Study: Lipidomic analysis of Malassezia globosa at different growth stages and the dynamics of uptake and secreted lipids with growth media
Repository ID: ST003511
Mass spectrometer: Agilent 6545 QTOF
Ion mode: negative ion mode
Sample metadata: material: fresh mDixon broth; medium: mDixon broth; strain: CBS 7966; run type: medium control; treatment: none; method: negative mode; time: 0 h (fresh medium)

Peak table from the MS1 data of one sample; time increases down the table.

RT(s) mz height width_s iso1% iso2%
423 132.923 1.2e3 5 - -
424 247.026 1.2e3 7 - -
424 234.026 1.2e3 24 - -
425 507.123 1.5e3 2 42 -
425 143.901 1.4e3 2 - -
425 663.146 1.1e3 3 68 -
426 636.133 1.1e3 3 - -
426 634.137 1.2e3 3 - -
426 107.025 1.1e3 10 - -
427 201.022 1.8e3 8 - -
427 635.133 1.7e3 3 - -
427 129.021 1.3e3 3 - -
427 156.014 1.2e3 7 - -
428 130.000 2.7e3 15 - -
428 186.007 1.5e3 7 - -
428 174.024 1.6e3 11 - -
428 982.990 2.9e3 15 27 -
428 146.012 1.3e3 7 - -
429 724.517 1.6e3 3 67 31
429 157.015 3.1e3 3 - -
429 249.021 1.9e3 21 - -
429 187.003 1.7e3 8 - -
429 488.314 1.6e3 16 38 -
429 284.268 1.5e3 5 - -
430 385.297 3.2e3 2 - -
430 233.009 1.9e3 13 - -
431 255.234 3.3e3 5 - -
432 693.481 1.2e3 2 - -
433 232.013 1.5e3 4 - -
433 246.027 1.3e3 19 - -
434 175.003 3.2e3 20 - -
434 459.259 1.3e3 4 - -
434 515.323 1.9e3 33 - -
434 293.182 1.1e3 4 - -
434 161.003 1.1e3 4 - -
434 247.024 1.7e3 7 - -
434 175.874 1.1e3 5 - -
434 221.024 1.1e3 7 - -
435 517.377 3.2e3 3 33 -
435 561.403 2.9e3 3 31 -
435 605.429 2.8e3 3 28 -
435 113.003 1.3e3 2 - -
436 486.313 2.4e3 19 - -
436 175.021 1.7e3 5 - -
436 514.325 1.7e3 7 - -
436 231.012 1.1e3 14 - -
438 418.327 1.0e3 1 - -
438 489.280 1.5e3 5 - -
438 416.326 1.2e3 2 - -
438 430.334 2.7e3 3 - -
438 712.554 2.0e3 3 40 -
438 313.218 1.9e3 6 - -
438 481.334 1.4e3 5 - -
438 431.337 1.3e3 2 - -
438 299.027 1.2e3 2 - -
439 368.319 2.4e3 3 32 -
439 104.021 1.6e3 3 - -
439 218.929 1.1e3 7 - -
439 356.163 1.1e3 4 - -
439 451.327 3.0e3 5 37 -
439 395.264 2.7e3 4 27 -
439 321.212 2.3e3 3 - -
439 275.169 2.3e3 3 - -
439 441.254 1.8e3 2 - -
439 473.310 1.7e3 4 33 -
439 381.249 1.7e3 3 - -
439 435.295 1.5e3 4 - -
439 218.031 1.4e3 3 - -
439 449.311 1.3e3 4 44 -
439 382.237 1.3e3 3 - -
439 405.248 1.2e3 3 - -
439 471.382 1.1e3 6 - -
440 623.494 3.1e3 3 - -
440 130.000 3.0e3 2 - -
440 400.239 3.0e3 3 - -
440 428.251 2.8e3 2 - -
440 361.240 2.8e3 3 23 -
440 385.242 2.7e3 2 - -
440 147.008 2.7e3 2 - -
440 191.016 2.6e3 3 - -
440 431.264 2.5e3 3 - -
440 451.294 2.4e3 5 - -
440 837.720 2.3e3 2 54 -
440 239.096 2.3e3 3 - -
440 429.268 2.3e3 3 - -
440 117.001 2.2e3 2 - -
440 456.264 2.1e3 2 - -
440 693.475 2.1e3 3 53 -
440 343.249 1.9e3 3 34 -
440 465.307 1.8e3 3 30 -
440 372.246 1.8e3 3 - -
440 143.902 1.7e3 3 - -
440 432.260 1.7e3 2 - -
440 103.002 1.7e3 2 - -
440 445.244 1.5e3 2 - -
440 369.245 1.4e3 3 - -
440 1227.943 1.4e3 2 93 -
440 483.238 1.2e3 3 - -
440 149.004 1.2e3 2 - -
440 403.252 1.2e3 2 - -
440 384.246 1.1e3 4 - -
440 990.705 1.1e3 2 - -
440 595.482 1.0e3 2 - -
440 301.240 3.3e3 4 - -
440 204.018 3.3e3 3 - -
440 105.017 3.2e3 3 - -
440 1199.927 3.1e3 2 57 28
440 442.250 2.7e3 3 - -
440 353.202 2.7e3 3 - -
440 1198.930 2.5e3 3 - -
440 327.236 2.3e3 3 32 -
440 667.499 2.3e3 2 - -
440 355.159 2.3e3 3 - -
440 430.266 2.3e3 3 - -
440 256.268 2.1e3 4 - -
440 444.248 1.9e3 2 - -
440 104.997 1.9e3 2 - -
440 792.716 1.7e3 2 - -
440 653.488 1.7e3 3 - -
440 469.286 1.6e3 2 - -
440 863.718 1.6e3 2 41 -
440 146.012 1.5e3 3 - -
440 357.228 1.4e3 2 - -
440 365.238 1.4e3 3 - -
440 664.464 1.4e3 3 - -
440 456.302 1.4e3 3 - -
440 439.345 1.4e3 2 - -
440 335.013 1.3e3 3 - -
440 360.243 1.3e3 2 - -
440 427.255 1.3e3 3 - -
440 666.537 1.3e3 2 - -
440 672.102 1.3e3 3 - -
440 640.511 1.2e3 3 - -
440 482.243 1.1e3 3 - -
440 431.246 3.1e3 3 - -
440 667.536 2.3e3 3 52 -
440 665.462 2.1e3 3 - -
440 190.019 2.1e3 3 - -
440 582.481 2.1e3 3 - -
440 671.101 1.7e3 3 - -
440 443.302 1.6e3 4 48 36
440 639.502 1.6e3 3 - -
440 219.028 1.5e3 4 - -
440 340.235 1.5e3 3 - -
440 429.286 1.5e3 2 - -
440 433.259 1.5e3 3 - -
440 692.477 1.4e3 3 - -
440 397.229 1.3e3 5 - -
440 189.023 1.3e3 2 - -
440 463.327 1.2e3 4 - -
440 473.283 1.2e3 5 - -
440 652.486 1.1e3 3 - -
440 499.310 1.1e3 4 - -
441 425.260 2.5e3 4 - -
441 303.201 1.8e3 3 - -
441 129.021 1.5e3 3 - -
441 421.279 1.4e3 3 - -
441 471.296 1.4e3 3 - -
441 471.314 1.3e3 2 - -
441 405.269 1.1e3 2 - -
441 410.329 1.1e3 4 - -
441 745.612 3.2e3 5 54 -
441 132.015 2.5e3 4 - -
441 341.204 1.5e3 3 - -
441 452.296 1.1e3 4 - -
442 109.041 1.2e3 5 - -
442 223.029 2.7e3 2 - -
442 565.381 1.1e3 5 - -
442 417.323 3.1e3 3 30 -
443 239.060 2.5e3 3 29 -
443 313.080 2.1e3 3 - -
443 165.041 1.6e3 3 - -
443 182.989 1.8e3 9 - -
444 488.313 2.0e3 5 - -
444 174.007 2.0e3 5 - -
444 247.025 1.1e3 6 - -
445 168.836 1.3e3 7 - -
445 331.265 3.2e3 3 - -
445 332.268 1.3e3 2 - -
445 187.003 1.3e3 6 - -
445 249.021 1.2e3 4 - -
446 175.004 2.3e3 5 - -
446 486.313 2.2e3 6 - -
446 248.024 1.3e3 4 - -
446 232.013 1.5e3 4 - -
446 246.026 1.1e3 7 - -
446 157.015 3.0e3 6 - -
446 132.867 2.7e3 6 - -
446 130.000 2.5e3 4 - -
447 514.326 1.8e3 6 - -
447 515.323 2.3e3 6 - -
447 233.009 2.0e3 3 - -
447 201.023 1.4e3 6 - -
447 175.021 1.3e3 6 - -
447 249.022 1.2e3 2 - -
447 186.007 1.1e3 6 - -
447 235.023 1.1e3 12 - -
448 982.990 2.0e3 6 - -
448 170.833 1.8e3 7 - -
448 136.862 1.6e3 2 - -
